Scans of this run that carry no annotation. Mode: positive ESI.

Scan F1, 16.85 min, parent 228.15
TOP [> 50 %]: [55.051	55.053	57.068	57.070	77.037	79.051	81.067	91.051	93.067	105.070	107.084	119.085]
HIGH [20–50 %]: [121.063	133.098]

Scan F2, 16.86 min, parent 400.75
TOP [> 50 %]: [268.052	269.060	283.261	283.266	398.102]
HIGH [20–50 %]: [164.917	269.053	383.186	399.159]
MID [5–20 %]: [267.046	283.275	284.271	383.178	383.195]

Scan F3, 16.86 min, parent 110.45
TOP [> 50 %]: [58.064]
HIGH [20–50 %]: [59.072	62.927]
MID [5–20 %]: [55.053	64.925	65.036	65.038	67.053	77.037	79.053	80.972	91.052	93.043	93.046]

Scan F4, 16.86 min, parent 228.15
TOP [> 50 %]: [55.052	55.054	57.068	67.053	77.037	79.053	81.069	91.052	91.055	93.067	105.067	105.070	119.083	131.081]

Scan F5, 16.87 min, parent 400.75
TOP [> 50 %]: [268.054	269.062	283.261]
HIGH [20–50 %]: [383.189	398.099]
MID [5–20 %]: [164.915	164.922	266.045	267.051	284.266	391.288	394.327	399.100	399.156]

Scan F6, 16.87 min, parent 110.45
TOP [> 50 %]: [58.064]
HIGH [20–50 %]: [59.072	62.927]
MID [5–20 %]: [55.053	65.037	67.053	77.037	79.052	80.971	80.973	91.052	91.055	93.042	93.044]

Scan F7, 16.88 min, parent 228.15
TOP [> 50 %]: [55.051	55.053	57.068	77.034	77.037	79.051	79.053	91.051	91.054	93.067	95.082	105.068	109.098	133.100]

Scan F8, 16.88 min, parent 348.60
TOP [> 50 %]: [210.109]
HIGH [20–50 %]: [57.068	98.982	128.042	128.047	156.040	156.044	164.919	192.097	203.049	203.053	327.075	341.089	341.099]

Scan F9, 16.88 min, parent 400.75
TOP [> 50 %]: [268.052	268.056	269.060	283.261	283.265	398.102]
HIGH [20–50 %]: [164.919	164.922	269.064	383.178	383.186	383.192	398.088	398.096]

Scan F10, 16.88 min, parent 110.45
TOP [> 50 %]: [58.064]
HIGH [20–50 %]: [59.072	62.927]
MID [5–20 %]: [51.020	55.052	64.925	65.037	67.053	77.036	77.038	79.053	80.972	91.052	93.044]

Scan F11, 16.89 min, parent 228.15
TOP [> 50 %]: [55.051	57.067	77.036	79.052	81.068	91.052	93.067	95.084	105.067	133.098]
HIGH [20–50 %]: [69.068	77.039	119.083	145.099]

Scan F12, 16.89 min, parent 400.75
TOP [> 50 %]: [268.052	269.057	283.263	383.184	398.096]
HIGH [20–50 %]: [142.936	164.917	266.042	284.261	374.275]
MID [5–20 %]: [267.049	391.294	392.300	399.164]

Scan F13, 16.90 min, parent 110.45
TOP [> 50 %]: [58.064]
HIGH [20–50 %]: [59.072	62.927]
MID [5–20 %]: [55.052	64.926	65.036	65.038	67.052	77.038	79.053	80.971	80.973	91.051	93.043]

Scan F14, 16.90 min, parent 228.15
TOP [> 50 %]: [55.052	57.067	69.068	77.036	77.038	79.052	91.051	91.054	93.067	93.070	95.084	105.068]
HIGH [20–50 %]: [57.069	119.085]

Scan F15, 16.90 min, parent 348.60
TOP [> 50 %]: [210.107	210.111]
HIGH [20–50 %]: [128.047	156.039	156.042	164.919	164.930	192.093	192.099	203.049	203.055	341.086	341.092	341.097]

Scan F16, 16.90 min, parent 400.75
TOP [> 50 %]: [268.052	269.062	283.261	383.186]
HIGH [20–50 %]: [142.939	164.921	266.038	391.300	398.096]
MID [5–20 %]: [284.268	373.268	384.190	391.289	399.159]

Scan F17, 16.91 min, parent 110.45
TOP [> 50 %]: [58.064]
HIGH [20–50 %]: [59.071	59.073	62.927]
MID [5–20 %]: [51.021	55.053	65.037	67.053	77.037	79.053	80.972	91.052	91.055	93.043]

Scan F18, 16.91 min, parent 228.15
TOP [> 50 %]: [55.052	57.068	67.053	77.036	79.051	91.054	93.067	95.085	105.066	105.069	119.080	119.084	133.100	155.070]

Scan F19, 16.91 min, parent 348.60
TOP [> 50 %]: [210.107	210.111	341.094]
HIGH [20–50 %]: [98.983	128.047	164.915	164.921	192.097	203.053	210.119	327.073	327.080	341.102]
MID [5–20 %]: [152.063]

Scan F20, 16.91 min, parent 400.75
TOP [> 50 %]: [268.052	268.057	269.062	283.261	283.270	383.181	383.187]
HIGH [20–50 %]: [142.934	164.917	164.921	266.040	269.057	391.300	398.099]

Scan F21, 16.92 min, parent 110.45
TOP [> 50 %]: [58.064]
HIGH [20–50 %]: [59.072	62.927]
MID [5–20 %]: [55.053	64.926	65.035	65.037	67.053	77.037	79.051	79.053	80.971	91.052	93.044]

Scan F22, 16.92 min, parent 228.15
TOP [> 50 %]: [55.053	57.070	69.069	77.036	77.039	79.051	83.045	91.051	91.054	93.069	93.072	95.084	105.066	105.070]

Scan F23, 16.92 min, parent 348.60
TOP [> 50 %]: [210.107	341.092]
HIGH [20–50 %]: [98.981	105.067	119.087	152.059	156.044	192.097	192.101	327.073	327.083	330.336	341.102]
MID [5–20 %]: [328.097]

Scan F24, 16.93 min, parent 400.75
TOP [> 50 %]: [283.263	383.178	383.187]
HIGH [20–50 %]: [142.937	164.917	164.921	266.042	268.052	268.059	269.057	284.264	284.271	383.173	398.099]

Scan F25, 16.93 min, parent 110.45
TOP [> 50 %]: [58.064]
HIGH [20–50 %]: [59.072	62.928]
MID [5–20 %]: [51.022	55.052	64.926	65.037	67.053	77.036	79.052	79.055	80.972	91.052	93.043]

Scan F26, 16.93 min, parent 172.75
TOP [> 50 %]: [55.053	67.052]
HIGH [20–50 %]: [57.069	62.927	70.063	77.036	77.038	79.052	81.068	91.051	95.083	105.067	109.099	135.040]

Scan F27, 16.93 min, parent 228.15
TOP [> 50 %]: [55.052	57.067	67.053	77.038	79.052	81.067	91.052	91.055	93.067	93.070	105.067	107.048	119.085	155.067]

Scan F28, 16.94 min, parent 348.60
TOP [> 50 %]: [210.107	341.089	341.097]
HIGH [20–50 %]: [91.051	128.048	164.919	192.097	192.101	203.051	265.061	326.974	341.105	342.096]
MID [5–20 %]: [156.042]

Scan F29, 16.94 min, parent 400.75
TOP [> 50 %]: [283.261	383.186]
HIGH [20–50 %]: [142.936	164.922	266.042	268.057	284.259	391.294	392.311	399.150	399.181]
MID [5–20 %]: [372.344	384.190	395.253]

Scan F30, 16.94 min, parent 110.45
TOP [> 50 %]: [58.064]
HIGH [20–50 %]: [59.072	62.927]
MID [5–20 %]: [51.022	55.052	55.054	64.925	65.036	67.053	77.037	79.053	80.971	91.052	93.043]

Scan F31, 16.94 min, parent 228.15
TOP [> 50 %]: [55.051	55.053	57.067	77.037	79.053	81.069	91.052	93.066	93.070	95.084	105.067	105.070	119.083	155.067]

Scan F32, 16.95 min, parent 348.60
TOP [> 50 %]: [210.109]
HIGH [20–50 %]: [98.982	98.985	192.101	210.098	210.102	341.086	341.092	341.099]
MID [5–20 %]: [164.919	192.097	203.051	229.040	342.101]

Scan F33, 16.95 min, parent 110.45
TOP [> 50 %]: [58.064]
HIGH [20–50 %]: [59.072	62.927]
MID [5–20 %]: [55.052	65.037	67.053	77.036	77.038	79.051	79.053	80.971	80.973	91.051	93.042]

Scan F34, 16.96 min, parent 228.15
TOP [> 50 %]: [55.053	57.068	77.036	77.038	79.052	91.052	91.055	93.066	105.069	107.046	119.084]
HIGH [20–50 %]: [81.068	111.039	143.087]

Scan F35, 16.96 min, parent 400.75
TOP [> 50 %]: [283.261]
HIGH [20–50 %]: [164.915	164.924	284.268	327.073	383.178]
MID [5–20 %]: [142.936	266.045	268.054	384.185	385.176	385.237	392.311	399.176]

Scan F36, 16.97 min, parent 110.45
TOP [> 50 %]: [58.064]
HIGH [20–50 %]: [59.072	62.927]
MID [5–20 %]: [51.022	55.053	64.926	65.037	67.052	69.042	77.038	79.053	80.971	91.052	93.043]

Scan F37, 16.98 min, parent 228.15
TOP [> 50 %]: [55.053	57.067	57.070	77.034	77.037	79.052	91.050	91.053	93.069	95.084	105.067	107.083	119.084	155.070]

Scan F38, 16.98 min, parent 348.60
TOP [> 50 %]: [210.107	210.113	341.089]
HIGH [20–50 %]: [81.067	98.981	98.983	164.919	164.922	192.093	192.099	203.053	327.078	341.095]
MID [5–20 %]: [341.102]

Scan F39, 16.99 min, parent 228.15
TOP [> 50 %]: [55.052	57.068	67.053	77.036	79.052	81.067	91.051	91.054	93.067	95.083	105.066	105.069	119.084	143.083]

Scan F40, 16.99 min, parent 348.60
TOP [> 50 %]: [210.109]
HIGH [20–50 %]: [98.983	192.099	327.083]
MID [5–20 %]: [105.067	109.100	119.085	164.915	164.919	164.922	192.095	203.053	327.075	341.089]

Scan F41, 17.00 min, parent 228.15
TOP [> 50 %]: [55.053	57.069	77.037	79.052	91.048	91.052	93.067	95.083	105.069	119.047	119.084	133.098	161.092]
HIGH [20–50 %]: [157.098]

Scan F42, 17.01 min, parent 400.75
TOP [> 50 %]: [283.261	283.266]
HIGH [20–50 %]: [164.915	164.921	283.254]
MID [5–20 %]: [57.068	57.070	186.908	284.264	284.273	321.139	327.083	373.279	383.187]

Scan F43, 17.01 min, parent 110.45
TOP [> 50 %]: [58.064]
HIGH [20–50 %]: [59.072	62.927]
MID [5–20 %]: [55.053	64.925	65.037	67.052	77.037	79.051	79.053	80.973	91.051	91.054	93.043]

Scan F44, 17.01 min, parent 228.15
TOP [> 50 %]: [55.051	57.068	77.036	77.038	79.052	91.052	93.066	93.070	95.083	105.067	105.070	119.082	121.100	155.070]

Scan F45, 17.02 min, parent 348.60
TOP [> 50 %]: [210.109]
HIGH [20–50 %]: [98.981	98.983	192.099	211.111	327.075]
MID [5–20 %]: [164.917	164.921	164.924	203.051	326.971	328.076	337.240	341.094]

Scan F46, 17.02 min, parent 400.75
TOP [> 50 %]: [283.261]
HIGH [20–50 %]: [164.919]
MID [5–20 %]: [57.068	107.083	109.098	146.978	146.982	164.924	199.072	284.264	284.273	321.136	321.141	373.274]

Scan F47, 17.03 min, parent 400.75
TOP [> 50 %]: [283.254	283.258]
HIGH [20–50 %]: [57.068	146.978	164.917	283.273	284.261	284.266	321.141]
MID [5–20 %]: [57.070	164.926	199.068	383.184	399.175]

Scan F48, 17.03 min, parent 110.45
TOP [> 50 %]: [58.064]
HIGH [20–50 %]: [59.073	62.928]
MID [5–20 %]: [51.021	55.053	64.925	65.037	67.052	77.037	79.051	79.053	80.972	91.052	93.044]

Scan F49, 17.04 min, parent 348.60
TOP [> 50 %]: [210.109]
HIGH [20–50 %]: [98.982	98.985	203.049	210.102]
MID [5–20 %]: [164.913	164.919	192.093	192.099	192.103	326.963	327.075	327.083	341.092]

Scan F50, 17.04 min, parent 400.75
TOP [> 50 %]: [283.263]
HIGH [20–50 %]: [57.068	146.978	164.917	164.922	283.254	283.270	321.146	383.181	399.181]
MID [5–20 %]: [180.896	199.070	284.271	321.139]

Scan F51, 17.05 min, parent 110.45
TOP [> 50 %]: [58.064]
HIGH [20–50 %]: [59.072	62.927]
MID [5–20 %]: [55.052	64.926	65.038	67.053	69.044	77.037	79.052	80.971	91.052	93.043	93.046]

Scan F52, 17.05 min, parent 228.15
TOP [> 50 %]: [55.052	55.055	57.068	67.052	77.038	79.053	91.052	93.067	105.066]
HIGH [20–50 %]: [81.071	95.085	107.084	119.085	224.125]

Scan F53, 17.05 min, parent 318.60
TOP [> 50 %]: [57.065	98.980	98.985	135.042	135.045	161.092	215.019	312.320	312.354	312.359	312.362]
HIGH [20–50 %]: [154.124	215.025	215.029]

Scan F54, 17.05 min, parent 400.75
TOP [> 50 %]: [283.263]
HIGH [20–50 %]: [57.066	57.069	146.980	164.913	164.917	164.921	199.070	284.268	321.139	321.146	399.184]
MID [5–20 %]: [121.100	284.256]

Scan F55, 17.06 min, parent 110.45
TOP [> 50 %]: [58.064]
HIGH [20–50 %]: [59.073	62.926	62.928]
MID [5–20 %]: [55.053	64.926	65.037	67.052	77.037	77.039	79.052	80.972	91.051	93.042]

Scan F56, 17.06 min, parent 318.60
TOP [> 50 %]: [98.983	135.044	153.065	154.119	312.320]
HIGH [20–50 %]: [161.091	161.096	215.021	215.025	312.330	312.352	312.362	312.367	315.169]

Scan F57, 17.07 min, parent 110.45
TOP [> 50 %]: [58.064]
HIGH [20–50 %]: [59.072	62.929]
MID [5–20 %]: [55.052	64.925	65.037	67.053	77.035	77.037	79.052	80.971	80.973	91.053	93.043]

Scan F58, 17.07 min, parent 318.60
TOP [> 50 %]: [57.068	98.982	98.985	109.098	135.039	135.042	153.067	154.117	161.089	161.094	161.098	164.921	215.027	312.360]

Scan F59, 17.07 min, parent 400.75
TOP [> 50 %]: [164.917	283.264	283.273]
HIGH [20–50 %]: [57.069	146.980	164.924	284.259	284.264	284.269	321.147	372.347	379.237	385.229	394.327]

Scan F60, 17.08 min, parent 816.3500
TOP [> 50 %]: [641.410]
HIGH [20–50 %]: [642.406	642.423	657.379	687.415	793.476	793.496	794.493]
MID [5–20 %]: [643.402	657.397	658.365	688.417	717.405	739.505]

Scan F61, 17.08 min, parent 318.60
TOP [> 50 %]: [98.982	98.985	161.092	215.025	312.330	312.367]
HIGH [20–50 %]: [89.057	109.100	135.042	152.059	153.067	154.123	171.080	312.357]

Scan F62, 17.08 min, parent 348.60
TOP [> 50 %]: [210.109	210.113]
HIGH [20–50 %]: [98.982	164.919	192.097	203.049	326.969	327.078	328.354	330.336	339.298]
MID [5–20 %]: [327.070	330.341	339.305]

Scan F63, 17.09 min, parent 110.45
TOP [> 50 %]: [58.064]
HIGH [20–50 %]: [59.072	62.927]
MID [5–20 %]: [51.022	55.054	64.926	65.036	67.052	67.055	77.037	79.053	80.972	91.054	93.042]

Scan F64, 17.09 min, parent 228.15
TOP [> 50 %]: [55.052	57.067	67.053	77.038	79.052	81.068	91.052	93.067	93.070	95.084	105.066	105.068	119.080	133.100]

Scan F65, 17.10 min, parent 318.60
TOP [> 50 %]: [98.979	135.044	152.059	153.068	161.092	164.920	312.354	312.362	314.285	315.234]
HIGH [20–50 %]: [98.986	107.081	153.065	215.031]

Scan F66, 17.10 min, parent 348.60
TOP [> 50 %]: [210.110]
HIGH [20–50 %]: [164.917	164.920	192.097	224.123	327.072	327.077]
MID [5–20 %]: [98.983	107.082	203.051	211.113	326.958	328.078	339.300]

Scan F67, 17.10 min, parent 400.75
TOP [> 50 %]: [283.261]
HIGH [20–50 %]: [109.098	164.913	164.919	283.249	283.277	327.072	399.240]
MID [5–20 %]: [146.982	159.113	284.259	327.080	395.261	399.184]

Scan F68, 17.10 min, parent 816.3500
TOP [> 50 %]: [641.394	641.412]
HIGH [20–50 %]: [642.404	643.415	657.378	687.396	793.487]
MID [5–20 %]: [355.071	658.375	688.416	717.415	739.499	794.495]

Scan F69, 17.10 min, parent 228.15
TOP [> 50 %]: [55.052	57.067	77.036	77.038	79.053	81.069	91.052	93.069	105.067	105.070	119.085	133.103	147.116	215.121]

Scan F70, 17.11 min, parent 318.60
TOP [> 50 %]: [98.980	98.985	152.059	161.090	161.096	164.915	164.919	185.131	215.020	215.025	215.031	312.327	312.357	312.364]

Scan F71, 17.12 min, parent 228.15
TOP [> 50 %]: [55.053	57.069	67.053	77.038	81.068	91.051	91.054	93.067	95.083	105.066	105.070	119.082	133.100	161.096]

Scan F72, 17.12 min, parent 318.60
TOP [> 50 %]: [98.979	98.982	107.084	135.042	152.063	161.094	186.912	215.025	312.325	312.357	312.364]
HIGH [20–50 %]: [215.018	311.293	313.370]

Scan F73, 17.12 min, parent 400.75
TOP [> 50 %]: [283.258	283.266]
HIGH [20–50 %]: [57.069	164.919	164.928]
MID [5–20 %]: [121.103	186.910	284.268	385.234	387.253	394.330	395.242	399.175	399.187]

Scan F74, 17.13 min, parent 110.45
TOP [> 50 %]: [58.064]
HIGH [20–50 %]: [59.072	62.927]
MID [5–20 %]: [55.052	55.054	65.037	67.053	67.055	77.036	77.038	79.051	80.971	91.051	93.043]

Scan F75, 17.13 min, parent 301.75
TOP [> 50 %]: [57.068	137.130]
HIGH [20–50 %]: [81.066	81.068	81.071	95.084	105.067	107.084	164.921	164.926	181.099]
MID [5–20 %]: [71.085	109.098	119.083]

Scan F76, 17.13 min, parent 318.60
TOP [> 50 %]: [57.069	98.983	135.040	135.044	161.089	161.092	161.098	215.025	251.042	312.359	312.367	314.283]
HIGH [20–50 %]: [164.915	314.288]

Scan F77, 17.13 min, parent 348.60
TOP [> 50 %]: [210.104	210.111]
HIGH [20–50 %]: [95.084	98.982	98.985	164.917	164.922	192.099	203.049	211.111	224.129	310.348	327.080	339.292]

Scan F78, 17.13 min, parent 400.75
TOP [> 50 %]: [283.263	283.268]
HIGH [20–50 %]: [164.921	164.924	283.273	283.277	284.266	284.273	389.250]
MID [5–20 %]: [73.046	327.083	395.242	399.170	399.175]

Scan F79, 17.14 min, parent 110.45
TOP [> 50 %]: [58.064]
HIGH [20–50 %]: [59.071	62.927]
MID [5–20 %]: [51.021	55.052	64.925	64.927	65.037	67.053	77.038	79.053	80.972	91.052	93.043]

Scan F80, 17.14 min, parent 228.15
TOP [> 50 %]: [55.053	57.068	77.037	79.052	79.055	91.054	93.067	105.067	105.070	119.085	121.062	133.100	143.083	161.094]

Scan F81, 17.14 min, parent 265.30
TOP [> 50 %]: [57.068	67.052	81.069	95.084	107.083	131.083	159.115	217.156	235.167	256.259	256.265]
HIGH [20–50 %]: [81.067	133.098	256.299]

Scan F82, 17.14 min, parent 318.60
TOP [> 50 %]: [98.981	161.099]
HIGH [20–50 %]: [57.068	98.986	107.084	133.100	135.040	152.059	153.063	161.089	161.096	312.355	312.362	312.369]

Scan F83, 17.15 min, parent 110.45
TOP [> 50 %]: [58.064]
HIGH [20–50 %]: [59.072	62.927]
MID [5–20 %]: [51.020	55.052	64.925	65.036	67.053	77.034	77.037	79.052	80.972	91.054	93.043]

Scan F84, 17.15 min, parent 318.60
TOP [> 50 %]: [98.982	135.040	153.072	161.091	161.096	311.291	312.357	312.362]
HIGH [20–50 %]: [109.098	135.049	152.056	152.059	312.352	314.283]

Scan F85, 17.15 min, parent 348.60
TOP [> 50 %]: [210.109	210.115]
HIGH [20–50 %]: [98.986	164.917	164.922	192.095	192.103	210.119	310.336	310.343	326.966	327.075	330.336	337.206]

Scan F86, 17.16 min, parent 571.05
TOP [> 50 %]: [549.373]
HIGH [20–50 %]: [164.917	164.924	511.331	515.237	515.243	531.254	531.263	533.262	550.364	550.374	550.384	563.179	563.186]

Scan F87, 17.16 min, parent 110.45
TOP [> 50 %]: [58.064]
HIGH [20–50 %]: [59.072	62.927]
MID [5–20 %]: [55.053	64.925	65.036	65.038	67.053	69.042	77.039	79.052	80.973	91.052	93.043]

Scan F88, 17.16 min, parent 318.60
TOP [> 50 %]: [98.982	135.042	161.092	161.098	164.915	312.322	312.354	312.362	312.369	315.189]
HIGH [20–50 %]: [121.100	157.098	164.929	215.029]

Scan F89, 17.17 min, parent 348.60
TOP [> 50 %]: [210.108]
HIGH [20–50 %]: [73.046	192.095	203.049	310.345	326.968	327.077]
MID [5–20 %]: [98.980	98.983	164.915	164.919	203.053	203.057	326.961]

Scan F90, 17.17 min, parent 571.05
TOP [> 50 %]: [549.376]
HIGH [20–50 %]: [164.926	511.325	511.347	531.253	550.377]
MID [5–20 %]: [164.913	513.291	515.303	533.310	547.236	551.375	563.189	563.206]

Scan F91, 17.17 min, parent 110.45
TOP [> 50 %]: [58.064]
HIGH [20–50 %]: [59.071	62.927]
MID [5–20 %]: [51.022	55.053	65.037	67.053	77.036	79.052	80.969	80.973	91.052	93.042	93.044]

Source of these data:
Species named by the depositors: Water
Sample: method: pre-defined method, reversed-phase LC-HRMS; material: river water passive sampler extract
Accession: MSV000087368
